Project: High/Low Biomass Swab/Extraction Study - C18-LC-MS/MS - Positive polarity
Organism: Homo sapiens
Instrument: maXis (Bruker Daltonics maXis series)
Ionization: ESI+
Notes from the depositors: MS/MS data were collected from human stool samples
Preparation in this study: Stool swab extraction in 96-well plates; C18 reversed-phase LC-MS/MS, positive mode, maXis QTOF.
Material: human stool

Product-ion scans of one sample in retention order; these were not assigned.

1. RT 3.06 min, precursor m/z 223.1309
(223.1312, 100%),(207.1385, 14%),(181.0848, 10%),(119.1108, 9%),(177.0975, 8%),(160.0733, 8%),(105.0343, 8%),(208.0325, 7%),(119.0370, 7%),(142.0664, 7%),(201.0930, 7%),(205.1377, 7%),(185.0094, 7%),(212.0796, 7%)

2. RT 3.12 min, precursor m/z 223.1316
(223.1308, 100%),(197.0969, 22%),(169.0590, 21%),(207.1399, 20%),(183.0972, 19%),(210.0996, 14%),(93.0668, 14%),(97.0266, 14%),(193.0746, 14%),(109.0996, 13%),(149.0378, 13%),(155.1032, 12%),(167.0799, 12%),(108.9730, 12%)

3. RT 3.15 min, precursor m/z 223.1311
(223.1300, 100%),(207.1404, 31%),(141.0919, 16%),(150.0565, 14%),(155.0511, 14%),(147.1120, 13%),(134.9966, 12%),(99.0432, 12%),(151.0738, 12%),(145.0550, 12%),(129.0482, 11%),(173.0612, 11%),(93.0667, 11%),(123.0796, 11%)

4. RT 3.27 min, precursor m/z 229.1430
(229.1439, 100%),(109.1007, 29%),(217.0916, 29%),(103.0387, 22%),(163.1176, 21%),(171.1033, 21%),(110.1064, 20%),(125.0919, 19%),(189.1144, 19%),(211.1322, 19%),(193.1221, 18%),(209.0470, 17%),(195.1311, 17%),(227.0594, 16%)

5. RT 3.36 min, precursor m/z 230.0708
(230.0707, 100%),(105.0336, 45%),(160.9919, 12%),(149.0607, 11%),(197.0124, 10%),(150.0616, 9%),(179.0004, 9%),(106.0368, 9%),(207.0527, 7%),(145.0166, 7%),(215.0235, 6%),(163.0288, 6%),(212.0997, 5%),(181.0381, 3%)

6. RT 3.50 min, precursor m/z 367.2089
(367.2085, 100%),(365.1957, 57%),(247.0851, 31%),(365.1382, 29%),(251.1257, 24%),(349.2039, 19%),(211.0639, 18%),(350.1955, 16%),(235.1325, 15%),(305.1017, 14%),(273.1294, 14%),(105.0338, 12%),(231.0998, 12%),(285.0678, 12%)

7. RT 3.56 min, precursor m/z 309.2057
(291.1976, 100%),(293.2109, 79%),(95.0881, 59%),(155.1089, 56%),(292.1960, 55%),(147.1206, 54%),(125.0602, 52%),(99.0438, 51%),(273.1458, 46%),(137.0953, 42%),(275.1947, 40%),(274.1864, 39%),(141.0695, 37%),(193.1201, 37%)

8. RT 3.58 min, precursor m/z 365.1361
(365.1371, 100%),(363.1754, 16%),(181.0848, 13%),(347.1970, 13%),(349.1915, 12%),(275.0827, 11%),(363.2190, 11%),(345.1861, 11%),(279.1322, 10%),(309.2122, 10%),(338.1826, 10%),(178.0759, 10%),(91.0569, 9%),(126.9316, 9%)

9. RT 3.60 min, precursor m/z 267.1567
(267.1573, 100%),(249.1491, 12%),(145.0980, 11%),(186.1089, 11%),(209.1100, 9%),(180.0803, 8%),(250.1467, 8%),(247.1534, 6%),(113.0576, 6%),(178.0583, 6%),(223.1548, 6%),(235.1259, 6%),(178.9987, 6%),(222.9945, 6%)

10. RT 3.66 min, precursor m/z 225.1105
(225.1116, 100%),(207.1360, 33%),(209.1515, 28%),(127.0747, 25%),(214.1037, 23%),(85.0641, 21%),(151.1125, 19%),(204.0882, 19%),(146.9937, 19%),(133.1021, 18%),(209.1187, 17%),(140.0816, 17%),(150.0992, 15%),(211.1091, 14%)

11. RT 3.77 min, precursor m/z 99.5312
(88.0231, 100%),(97.0109, 47%),(96.0128, 44%),(79.0162, 38%)

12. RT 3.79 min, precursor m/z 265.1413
(265.1410, 100%),(204.1725, 32%),(249.1445, 31%),(165.1298, 26%),(247.1847, 22%),(232.0751, 20%),(160.9563, 20%),(157.0230, 19%),(220.1328, 19%),(165.0940, 19%),(123.1169, 18%),(95.0483, 17%),(123.0839, 17%),(203.0813, 17%)

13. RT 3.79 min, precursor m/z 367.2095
(367.2091, 100%),(365.1931, 50%),(365.1371, 40%),(333.2062, 22%),(197.1101, 16%),(137.0580, 16%),(149.0608, 16%),(117.0927, 14%),(167.1057, 14%),(365.2350, 14%),(309.6775, 13%),(331.1937, 13%),(223.1133, 13%),(157.1202, 13%)

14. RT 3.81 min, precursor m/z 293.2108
(275.2028, 100%),(274.2155, 80%),(211.0788, 62%),(121.0719, 57%),(95.0855, 52%),(253.0786, 49%),(277.1271, 48%),(237.0892, 47%),(159.1177, 46%),(265.0899, 46%),(107.0512, 44%),(165.1288, 43%),(107.0878, 43%),(163.1108, 42%)

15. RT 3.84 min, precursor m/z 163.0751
(163.0736, 100%),(140.0605, 27%),(152.0650, 22%),(139.9802, 21%),(147.1118, 18%),(105.0363, 17%),(128.0495, 17%),(160.0808, 17%),(142.0582, 15%),(145.0668, 15%),(119.0478, 14%),(149.0158, 14%),(134.0947, 13%),(95.0934, 12%)

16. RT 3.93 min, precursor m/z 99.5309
(88.0215, 100%),(97.9963, 98%)

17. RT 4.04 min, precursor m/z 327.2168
(291.1935, 100%),(309.2034, 83%),(91.0561, 82%),(325.2087, 76%),(137.0935, 66%),(109.0667, 57%),(149.0983, 56%),(109.1007, 52%),(95.0870, 50%),(280.1964, 50%),(290.2219, 49%),(209.1192, 49%),(327.2168, 49%),(292.2000, 48%)

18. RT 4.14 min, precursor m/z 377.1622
(258.1019, 100%),(313.1001, 8%),(295.0888, 6%),(191.0560, 6%),(160.9903, 5%),(111.0813, 4%),(217.1421, 4%),(260.1309, 4%),(375.2083, 4%),(180.0030, 4%),(105.0335, 4%),(179.0005, 4%),(163.0738, 4%),(161.9937, 4%)

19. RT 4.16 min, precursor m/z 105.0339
(105.0354, 100%),(77.0376, 21%),(95.0529, 16%),(95.0179, 7%),(97.0501, 7%)

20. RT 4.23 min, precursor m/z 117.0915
(117.0931, 100%),(88.5074, 58%)

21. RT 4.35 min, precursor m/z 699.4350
(369.1945, 100%),(699.4326, 75%),(387.2063, 65%),(353.2296, 64%),(367.2083, 29%),(370.1985, 21%),(251.0941, 18%),(269.1067, 18%),(351.1923, 15%),(697.4120, 13%),(333.1706, 12%),(229.0735, 12%),(368.2110, 11%),(388.2060, 10%)

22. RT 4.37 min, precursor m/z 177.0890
(177.0864, 100%),(156.0456, 30%),(163.0754, 28%),(136.0730, 26%),(105.0306, 23%),(117.9572, 17%),(97.0220, 16%),(166.0937, 16%),(133.0907, 15%),(144.0010, 14%),(159.9667, 14%),(166.0751, 14%),(154.0700, 13%),(159.1092, 13%)

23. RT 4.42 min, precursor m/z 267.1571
(267.1557, 100%),(251.1670, 14%),(114.0932, 11%),(109.0351, 10%),(249.1532, 8%),(255.1468, 8%),(143.0719, 8%),(160.0596, 8%),(229.0803, 8%),(133.0883, 8%),(81.0724, 7%),(179.0698, 7%),(195.1978, 7%),(245.0668, 7%)

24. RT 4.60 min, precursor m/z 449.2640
(449.2619, 100%),(139.0494, 21%),(259.1542, 16%),(447.2800, 15%),(431.2506, 14%),(227.1241, 9%),(293.2155, 8%),(447.2451, 8%),(227.1737, 8%),(139.1135, 7%),(207.1047, 7%),(311.2168, 6%),(430.2662, 6%),(411.2343, 6%)

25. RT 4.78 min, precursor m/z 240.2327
(240.2320, 100%),(163.0756, 24%),(105.0331, 16%),(164.0766, 9%),(183.1741, 6%),(212.1064, 4%),(117.0915, 3%),(96.0887, 3%),(223.1698, 3%),(123.0795, 3%),(221.1162, 2%),(153.0965, 2%),(196.1044, 2%),(125.0926, 2%)

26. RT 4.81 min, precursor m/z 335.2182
(335.2168, 100%),(333.2078, 31%),(317.2076, 30%),(125.0942, 24%),(180.0350, 23%),(190.1174, 22%),(280.2350, 22%),(161.0950, 21%),(316.2171, 21%),(289.1694, 21%),(189.1154, 20%),(277.2172, 19%),(304.1152, 19%),(249.1328, 18%)

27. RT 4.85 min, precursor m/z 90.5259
(88.0246, 100%),(90.5238, 47%),(79.0182, 36%),(80.4721, 23%)

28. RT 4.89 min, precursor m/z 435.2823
(435.2849, 100%),(139.0501, 24%),(433.2566, 12%),(417.2748, 6%),(121.0415, 5%),(140.0528, 5%),(233.1548, 5%),(121.1002, 5%),(265.1419, 5%),(416.2365, 4%),(125.0984, 4%),(171.1013, 4%),(377.2339, 3%),(193.0843, 3%)

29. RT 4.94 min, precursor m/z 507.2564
(261.1101, 100%),(262.1135, 16%),(269.1376, 13%),(505.2778, 10%),(261.1429, 7%),(263.1147, 5%),(505.3116, 5%),(331.2210, 4%),(206.0602, 4%),(245.0638, 4%),(384.1891, 4%),(389.2336, 3%),(261.1772, 3%),(185.9328, 3%)

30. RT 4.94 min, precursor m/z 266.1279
(210.0637, 100%),(266.1303, 84%),(140.0033, 82%),(191.0375, 71%),(238.0972, 70%),(249.1411, 63%),(105.0692, 61%),(201.0427, 54%),(249.1852, 53%),(155.1080, 51%),(154.0057, 50%),(182.0326, 45%),(186.0710, 38%),(169.1653, 37%)

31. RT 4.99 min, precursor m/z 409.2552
(409.2573, 100%),(386.1946, 6%),(129.0504, 5%),(205.1263, 5%),(393.2656, 5%),(327.1393, 5%),(184.0803, 5%),(407.2456, 5%),(390.2412, 5%),(248.1640, 4%),(297.1758, 4%),(121.0417, 4%),(140.0558, 4%),(160.0495, 4%)

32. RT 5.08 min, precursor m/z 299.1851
(107.0491, 100%),(189.1128, 55%),(280.2611, 48%),(279.2317, 33%),(280.2384, 32%),(281.2143, 26%),(91.0529, 23%),(125.0996, 23%),(127.0773, 21%),(171.0998, 21%),(135.1161, 20%),(149.1300, 20%),(240.2376, 20%),(108.0492, 20%)

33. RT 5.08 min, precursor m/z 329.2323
(329.2285, 100%),(275.2003, 93%),(109.1008, 78%),(293.2125, 73%),(149.0591, 66%),(292.2005, 64%),(265.2155, 63%),(171.0997, 57%),(155.1072, 56%),(295.2245, 55%),(311.2220, 46%),(195.1401, 46%),(117.0713, 44%),(277.2156, 44%)

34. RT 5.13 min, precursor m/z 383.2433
(365.2289, 100%),(291.1938, 79%),(99.0839, 59%),(107.0843, 55%),(133.0976, 55%),(293.2133, 44%),(207.1374, 43%),(165.0916, 42%),(381.2267, 40%),(367.2467, 37%),(179.1106, 33%),(181.1207, 30%),(154.1291, 29%),(365.4150, 29%)

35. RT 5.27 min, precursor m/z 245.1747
(245.1723, 100%),(111.0792, 59%),(175.0979, 59%),(129.0996, 57%),(157.0861, 50%),(125.0949, 42%),(222.1226, 33%),(113.8836, 32%),(185.1555, 32%),(141.0907, 30%),(149.1362, 28%),(229.8875, 28%),(189.1291, 27%),(174.0775, 27%)

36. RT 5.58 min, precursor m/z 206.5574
(105.0336, 100%),(195.0499, 62%),(204.0573, 21%),(179.0004, 21%),(197.0140, 13%),(160.9900, 10%),(119.0826, 8%),(156.0579, 8%),(106.0366, 8%),(128.0519, 7%),(196.0432, 7%),(196.1209, 7%),(93.0706, 7%),(116.9680, 6%)

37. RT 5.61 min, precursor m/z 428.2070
(114.0916, 100%),(149.0608, 18%),(115.0966, 14%),(426.1630, 8%),(298.2798, 4%),(315.1244, 3%),(94.8687, 3%),(163.1126, 3%),(145.1005, 3%),(322.2618, 3%),(174.1326, 3%),(349.2922, 3%),(263.1370, 3%),(150.0626, 3%)

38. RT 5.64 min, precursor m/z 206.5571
(105.0347, 100%),(195.0508, 71%),(160.9913, 55%),(178.9992, 28%),(196.0558, 25%),(197.0127, 24%),(204.0543, 24%),(118.0824, 14%),(129.0890, 14%),(175.0100, 13%),(106.0382, 13%),(146.0985, 13%),(198.0163, 13%),(107.0493, 12%)

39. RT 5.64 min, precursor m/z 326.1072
(326.1089, 100%),(149.0607, 85%),(105.0326, 73%),(309.2067, 28%),(150.0636, 27%),(291.1913, 25%),(307.1884, 25%),(137.0953, 21%),(125.0952, 21%),(293.2125, 21%),(165.0941, 19%),(111.0793, 19%),(207.0931, 18%),(92.0568, 17%)

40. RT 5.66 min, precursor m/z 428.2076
(114.0914, 100%),(149.0620, 24%),(115.0953, 16%),(271.0715, 14%),(298.2759, 6%),(97.0324, 4%),(144.0653, 4%),(105.0331, 4%),(293.2090, 4%),(158.1012, 4%),(239.1653, 4%),(171.1282, 3%),(285.0695, 3%),(349.3072, 3%)

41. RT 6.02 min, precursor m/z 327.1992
(327.2029, 100%),(98.9849, 67%),(279.2337, 64%),(111.1148, 57%),(109.1034, 54%),(317.1741, 48%),(221.1545, 46%),(307.2619, 45%),(267.1711, 44%),(281.2404, 43%),(325.3188, 41%),(142.0534, 40%),(149.0611, 38%),(279.1221, 38%)

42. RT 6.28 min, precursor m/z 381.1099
(381.1117, 100%),(359.2281, 84%),(341.2137, 66%),(171.0114, 35%),(360.2231, 34%),(363.3039, 33%),(364.2337, 32%),(241.2102, 31%),(214.1766, 30%),(127.1041, 30%),(125.0592, 26%),(159.1147, 26%),(213.0578, 26%),(223.0776, 26%)

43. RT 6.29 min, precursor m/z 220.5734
(105.0337, 100%),(179.0027, 69%),(209.0651, 61%),(163.0738, 27%),(106.0360, 27%),(218.0706, 25%),(197.0119, 25%),(204.1821, 19%),(215.0211, 18%),(160.9974, 16%),(191.0589, 16%),(201.0690, 15%),(192.1046, 13%),(135.1167, 13%)

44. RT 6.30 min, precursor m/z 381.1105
(341.2171, 100%),(381.1128, 84%),(363.3046, 73%),(359.2178, 67%),(265.1612, 49%),(342.2123, 46%),(197.2308, 36%),(221.1249, 34%),(77.9400, 34%),(151.1080, 34%),(121.1001, 33%),(133.0873, 32%),(175.1151, 31%),(267.1527, 31%)

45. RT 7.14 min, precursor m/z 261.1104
(261.1137, 100%),(227.1656, 10%),(176.1031, 8%),(182.0600, 8%),(155.0560, 7%),(207.1273, 7%),(164.1145, 7%),(243.2079, 7%),(259.1671, 7%),(159.1126, 6%),(184.1477, 6%),(124.0142, 5%),(179.8696, 5%),(201.0887, 5%)

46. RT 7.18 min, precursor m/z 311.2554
(311.2553, 100%),(109.1001, 14%),(97.0985, 11%),(293.2876, 9%),(149.1287, 9%),(275.2802, 9%),(171.1416, 8%),(275.2082, 8%),(205.1948, 7%),(141.0884, 7%),(226.1708, 7%),(294.2863, 7%),(284.7172, 6%),(299.2085, 6%)

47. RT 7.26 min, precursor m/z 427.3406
(427.3394, 100%),(225.0753, 10%),(355.2072, 9%),(425.3492, 7%),(187.1473, 6%),(151.0745, 5%),(207.1360, 5%),(393.3532, 5%),(425.2947, 5%),(97.1029, 5%),(393.3148, 5%),(109.0983, 4%),(179.0729, 4%),(203.1805, 4%)

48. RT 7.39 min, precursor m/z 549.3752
(549.3774, 100%),(547.3576, 15%),(471.3600, 9%),(546.4125, 7%),(337.1057, 5%),(436.2489, 3%),(199.1542, 3%),(254.1120, 3%),(504.6129, 3%),(277.2191, 3%),(255.1622, 3%),(149.0568, 3%),(171.0553, 3%),(113.1018, 3%)

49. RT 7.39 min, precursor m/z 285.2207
(285.2219, 100%),(163.1134, 19%),(243.2295, 15%),(197.1322, 14%),(209.7764, 14%),(183.1155, 12%),(85.0640, 11%),(145.1193, 11%),(175.1122, 10%),(189.1287, 10%),(239.1638, 10%),(114.0935, 10%),(225.0384, 10%),(283.2643, 10%)

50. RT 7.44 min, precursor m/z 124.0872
(124.0880, 100%),(91.0239, 8%)

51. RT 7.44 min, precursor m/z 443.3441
(443.3379, 100%),(427.3217, 49%),(441.3206, 47%),(425.3359, 27%),(121.1036, 26%),(396.3609, 23%),(408.4008, 21%),(175.1126, 20%),(339.2742, 18%),(111.1137, 18%),(299.2594, 15%),(113.0958, 14%),(233.0888, 14%),(225.1673, 13%)

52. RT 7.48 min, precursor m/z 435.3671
(239.1519, 100%),(145.1052, 94%),(133.0860, 91%),(417.3338, 72%),(191.1068, 65%),(187.1523, 62%),(433.2902, 60%),(247.2066, 59%),(353.3018, 56%),(137.0999, 51%),(89.0624, 50%),(179.1850, 50%),(354.2989, 50%),(196.1266, 48%)

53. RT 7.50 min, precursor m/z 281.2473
(263.2382, 100%),(179.1424, 73%),(95.0845, 66%),(179.1839, 66%),(150.0248, 65%),(111.1158, 61%),(83.0867, 59%),(137.0999, 57%),(245.2284, 55%),(109.1010, 54%),(165.1332, 47%),(281.2485, 46%),(139.1132, 45%),(149.0240, 45%)

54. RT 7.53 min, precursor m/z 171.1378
(171.1404, 100%),(101.0628, 17%),(87.0487, 13%),(135.0797, 12%),(153.0916, 11%),(92.0510, 10%),(127.0862, 8%)

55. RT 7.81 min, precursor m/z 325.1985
(325.1986, 100%),(189.1072, 11%),(125.1318, 9%),(305.2951, 7%),(165.1681, 7%),(87.9936, 7%),(291.1980, 7%),(207.1101, 5%),(305.1701, 5%),(195.1811, 5%),(309.2789, 5%),(110.1069, 5%),(309.3063, 5%),(172.1260, 5%)

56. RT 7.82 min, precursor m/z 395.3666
(395.3686, 100%),(145.1016, 25%),(213.1615, 20%),(173.1313, 20%),(121.1021, 20%),(147.1177, 16%),(380.3142, 15%),(157.0991, 14%),(393.2890, 13%),(125.1349, 12%),(159.1184, 12%),(85.1008, 12%),(160.1161, 12%),(339.2987, 11%)

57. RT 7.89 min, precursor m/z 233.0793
(233.0802, 100%),(172.0983, 20%),(172.1210, 10%),(175.0943, 8%),(139.0039, 7%),(130.0894, 6%),(88.0683, 5%),(89.0468, 5%),(202.1052, 5%),(172.1549, 1%),(107.9770, 1%)

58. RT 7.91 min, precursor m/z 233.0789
(233.0797, 100%),(172.0965, 26%),(176.1059, 13%),(87.0451, 12%),(173.1122, 11%),(218.2785, 11%),(176.0769, 10%),(134.0074, 10%),(74.9003, 9%),(158.0987, 9%),(130.0848, 9%),(82.9540, 9%),(220.8385, 8%),(217.1315, 6%)

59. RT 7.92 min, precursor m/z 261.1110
(261.1119, 100%),(259.1213, 8%),(200.1314, 7%),(225.1375, 7%),(242.1191, 7%),(125.1305, 6%),(167.1415, 6%),(210.9794, 6%),(135.9014, 6%),(121.0674, 5%),(258.3039, 5%),(189.1210, 5%),(209.1525, 4%),(151.9818, 4%)

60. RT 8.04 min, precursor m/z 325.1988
(325.1972, 100%),(111.1148, 10%),(265.2499, 7%),(307.1810, 6%),(266.1463, 6%),(299.9482, 6%),(173.1056, 5%),(204.0117, 5%),(308.1924, 5%),(153.1285, 5%),(269.1348, 5%),(87.0413, 5%),(129.0076, 5%),(298.2703, 5%)

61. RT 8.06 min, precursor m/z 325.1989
(325.1987, 100%),(265.2490, 12%),(252.0252, 11%),(190.1339, 10%),(229.1496, 9%),(135.1121, 9%),(93.0725, 8%),(121.1008, 7%),(134.9989, 7%),(185.0852, 7%),(99.1116, 7%),(117.0670, 7%),(188.1516, 7%),(323.3013, 7%)

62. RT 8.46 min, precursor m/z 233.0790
(233.0790, 100%),(172.0991, 31%),(173.1011, 15%),(87.0533, 14%),(122.0933, 10%),(150.0783, 10%),(163.0968, 8%),(165.1732, 7%),(188.1160, 7%),(130.0824, 6%),(86.0610, 4%)

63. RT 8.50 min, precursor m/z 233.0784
(233.0792, 100%),(172.0956, 33%),(87.0412, 16%),(215.1786, 13%),(175.0809, 9%),(111.1169, 8%),(168.1015, 8%),(189.0989, 8%),(190.1228, 8%),(149.0983, 7%),(214.0195, 7%),(174.0957, 6%),(173.0977, 3%),(172.1599, 2%)

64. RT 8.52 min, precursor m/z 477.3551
(477.3565, 100%),(233.0817, 4%),(475.3773, 4%),(210.1224, 3%),(351.2084, 3%),(229.1615, 3%),(235.1168, 3%),(449.3358, 3%),(169.1016, 3%),(403.3497, 3%),(151.0786, 3%),(135.1190, 3%),(349.7122, 3%),(475.3320, 3%)

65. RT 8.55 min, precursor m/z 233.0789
(233.0784, 100%),(172.0971, 23%),(173.0924, 14%),(179.1130, 11%),(87.0468, 10%),(126.0639, 9%),(164.0787, 9%),(190.1008, 7%),(174.0852, 7%),(215.1057, 7%),(84.9468, 5%),(95.0837, 4%),(122.0624, 3%),(175.0256, 3%)

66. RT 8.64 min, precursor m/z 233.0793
(233.0794, 100%),(172.0964, 35%),(213.2408, 11%),(174.0985, 10%),(87.0432, 9%),(186.1009, 9%),(217.1079, 8%),(175.0757, 7%),(173.0971, 7%),(174.0722, 5%)

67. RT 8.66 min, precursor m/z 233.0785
(233.0808, 100%),(172.0971, 17%),(216.0824, 7%),(179.1023, 7%),(215.1435, 7%),(207.8746, 7%),(95.0100, 6%),(201.1026, 6%),(166.1787, 6%),(199.1114, 5%),(190.1008, 5%),(216.1069, 4%),(173.0975, 4%),(135.1258, 2%)

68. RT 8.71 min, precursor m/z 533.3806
(533.3813, 100%),(497.4291, 4%),(107.9686, 4%),(249.1022, 4%),(130.1550, 4%),(99.0442, 4%),(333.2757, 4%),(531.3810, 4%),(225.1790, 4%),(441.6982, 4%),(123.1213, 3%),(201.1141, 3%),(443.7439, 3%),(107.0841, 3%)

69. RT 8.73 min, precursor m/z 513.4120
(513.4115, 100%),(493.3846, 13%),(511.4004, 12%),(494.3903, 6%),(511.8381, 6%),(209.1163, 5%),(215.1025, 5%),(215.1317, 5%),(167.1437, 5%),(108.0883, 5%),(101.0646, 5%),(79.0585, 5%),(248.1636, 5%),(125.0588, 5%)

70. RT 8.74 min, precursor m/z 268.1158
(268.1176, 100%),(249.1491, 15%),(198.0970, 14%),(195.0780, 14%),(101.0553, 13%),(93.0723, 13%),(172.0975, 13%),(98.9808, 13%),(186.1112, 12%),(97.0988, 10%),(185.1281, 10%),(229.1250, 9%),(227.1191, 8%),(250.1439, 8%)

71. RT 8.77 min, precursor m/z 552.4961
(280.2605, 100%),(314.2658, 96%),(552.4979, 83%),(281.2677, 57%),(142.9395, 56%),(262.2502, 41%),(262.3166, 40%),(150.0832, 38%),(549.4005, 38%),(315.2705, 37%),(295.2295, 33%),(534.4807, 33%),(197.1219, 31%),(135.1167, 30%)

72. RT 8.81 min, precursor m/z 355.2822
(355.2848, 100%),(97.1030, 17%),(353.3566, 10%),(297.2035, 10%),(255.2391, 10%),(353.2281, 10%),(258.2017, 9%),(113.0598, 9%),(276.0089, 9%),(111.0730, 8%),(266.1530, 8%),(284.2914, 8%),(85.0642, 8%),(324.7150, 8%)

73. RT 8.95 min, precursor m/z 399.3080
(399.3099, 100%),(123.1168, 23%),(381.3221, 22%),(397.3821, 22%),(338.1129, 19%),(188.0668, 19%),(106.9483, 18%),(112.0472, 18%),(243.2089, 18%),(172.1259, 17%),(203.1718, 17%),(397.1722, 17%),(237.2218, 16%),(239.1334, 15%)

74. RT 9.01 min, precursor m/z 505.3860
(505.3859, 100%),(268.1184, 14%),(232.1203, 13%),(490.4492, 10%),(392.0732, 10%),(255.1942, 10%),(502.3541, 10%),(337.1995, 9%),(80.9471, 9%),(465.3127, 8%),(186.1223, 7%),(503.3640, 7%),(125.0991, 7%),(261.1112, 7%)

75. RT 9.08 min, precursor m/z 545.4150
(545.4157, 100%),(261.1469, 85%),(337.1006, 16%),(186.1219, 14%),(390.2597, 13%),(262.1495, 12%),(298.8887, 11%),(338.1038, 11%),(175.1318, 10%),(333.1779, 10%),(543.4189, 10%),(261.1138, 9%),(447.2965, 9%),(99.0463, 8%)

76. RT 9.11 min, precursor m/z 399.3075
(399.3095, 100%),(352.6823, 18%),(99.0840, 15%),(93.0687, 14%),(161.0196, 13%),(254.0984, 13%),(383.2549, 13%),(107.8469, 13%),(163.0797, 13%),(123.0818, 11%),(184.8907, 10%),(397.3395, 10%),(352.3948, 10%),(272.2433, 10%)

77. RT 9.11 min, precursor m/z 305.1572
(305.1559, 100%),(182.1032, 10%),(158.9926, 10%),(106.0601, 10%),(303.1560, 10%),(247.1257, 10%),(134.1065, 9%),(263.0452, 9%),(287.1279, 8%),(269.2075, 8%),(294.1815, 7%),(160.0875, 7%),(292.8190, 7%),(107.9667, 7%)

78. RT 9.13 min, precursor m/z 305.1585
(305.1560, 100%),(303.1369, 17%),(289.2644, 17%),(190.1369, 16%),(201.1482, 15%),(113.1297, 13%),(286.1450, 13%),(184.8880, 12%),(146.0938, 12%),(282.7683, 12%),(139.0437, 12%),(237.0141, 11%),(287.1582, 11%),(275.2630, 10%)

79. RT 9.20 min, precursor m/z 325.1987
(325.1999, 100%),(90.9763, 12%),(158.9687, 8%),(269.1319, 7%),(159.0825, 6%),(142.1648, 6%),(233.8988, 5%),(155.1772, 5%),(321.1524, 5%),(243.8822, 5%),(109.0019, 4%),(187.0240, 4%),(323.1761, 4%),(323.2401, 4%)

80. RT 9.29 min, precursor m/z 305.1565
(305.1563, 100%),(90.9745, 14%),(113.0598, 14%),(258.1537, 13%),(174.0172, 13%),(287.2086, 12%),(280.8990, 11%),(303.1445, 10%),(238.1509, 10%),(289.1932, 8%),(179.0680, 8%),(303.1038, 8%),(185.8840, 7%),(261.1781, 7%)

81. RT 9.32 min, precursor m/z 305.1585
(305.1586, 100%),(104.9919, 26%),(287.7007, 23%),(208.1445, 20%),(287.2187, 19%),(142.0939, 19%),(241.0900, 19%),(107.0676, 18%),(167.0439, 17%),(284.1841, 16%),(271.1288, 15%),(221.1134, 13%),(289.2675, 13%),(303.1384, 11%)

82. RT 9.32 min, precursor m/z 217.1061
(217.1030, 100%),(101.0569, 32%),(134.0903, 32%),(93.0687, 31%),(90.9840, 28%),(95.0489, 26%),(80.9472, 23%),(172.0948, 18%),(176.1085, 18%),(98.9652, 13%),(118.0802, 10%),(158.0962, 9%),(182.1567, 3%)

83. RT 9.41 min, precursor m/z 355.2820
(355.2823, 100%),(353.3521, 17%),(305.0315, 13%),(236.7937, 12%),(210.1861, 11%),(283.7419, 11%),(339.1562, 11%),(135.1145, 11%),(110.1029, 11%),(240.2388, 10%),(152.1437, 10%),(288.8282, 10%),(123.1126, 9%),(125.0794, 9%)

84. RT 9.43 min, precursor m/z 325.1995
(325.1999, 100%),(97.1010, 8%),(321.7625, 6%),(281.0757, 6%),(172.1079, 6%),(96.0888, 6%),(323.1835, 6%),(101.0729, 5%),(107.9707, 5%),(90.9765, 5%),(245.8302, 5%),(308.2414, 5%),(252.0726, 5%),(139.1469, 5%)

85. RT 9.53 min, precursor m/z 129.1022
(129.1017, 100%),(87.0469, 12%)

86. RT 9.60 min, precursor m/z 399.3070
(399.3075, 100%),(393.3422, 11%),(331.1484, 10%),(129.1024, 9%),(230.0652, 8%),(230.9920, 8%),(333.1667, 8%),(298.3044, 8%),(338.2483, 8%),(85.1063, 8%),(329.2408, 8%),(312.2015, 7%),(339.0826, 7%),(254.1029, 7%)

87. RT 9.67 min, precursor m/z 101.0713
(101.0714, 100%),(101.1110, 45%),(100.0979, 32%),(100.0741, 20%)

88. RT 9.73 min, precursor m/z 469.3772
(469.3766, 100%),(287.1695, 81%),(353.1938, 28%),(467.3652, 26%),(467.4135, 26%),(109.1038, 24%),(221.0454, 24%),(467.2631, 21%),(423.1774, 21%),(254.0967, 20%),(306.1819, 20%),(301.0306, 20%),(223.2026, 19%),(229.0925, 19%)

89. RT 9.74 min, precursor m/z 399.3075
(399.3083, 100%),(129.1070, 16%),(163.0001, 14%),(343.9033, 13%),(254.1072, 12%),(397.2905, 12%),(397.3519, 12%),(134.9966, 12%),(351.3355, 12%),(112.0853, 11%),(133.0815, 11%),(382.1812, 11%),(97.1030, 11%),(338.1025, 10%)

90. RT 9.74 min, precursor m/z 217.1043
(217.1051, 100%),(80.9459, 18%),(177.1152, 15%),(183.0541, 14%),(161.0826, 14%),(89.8610, 13%),(135.0844, 13%),(178.1354, 13%),(173.0979, 12%),(175.0837, 11%),(156.9484, 10%),(202.1164, 10%),(158.0793, 8%),(176.0901, 7%)

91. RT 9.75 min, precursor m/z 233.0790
(233.0783, 100%),(172.0984, 11%),(87.0425, 9%),(134.0027, 8%),(165.0939, 5%),(226.0151, 5%),(172.1233, 5%),(88.0775, 5%),(160.0896, 4%),(191.1214, 4%),(173.1081, 4%),(190.1009, 4%),(175.0335, 4%),(184.0316, 4%)
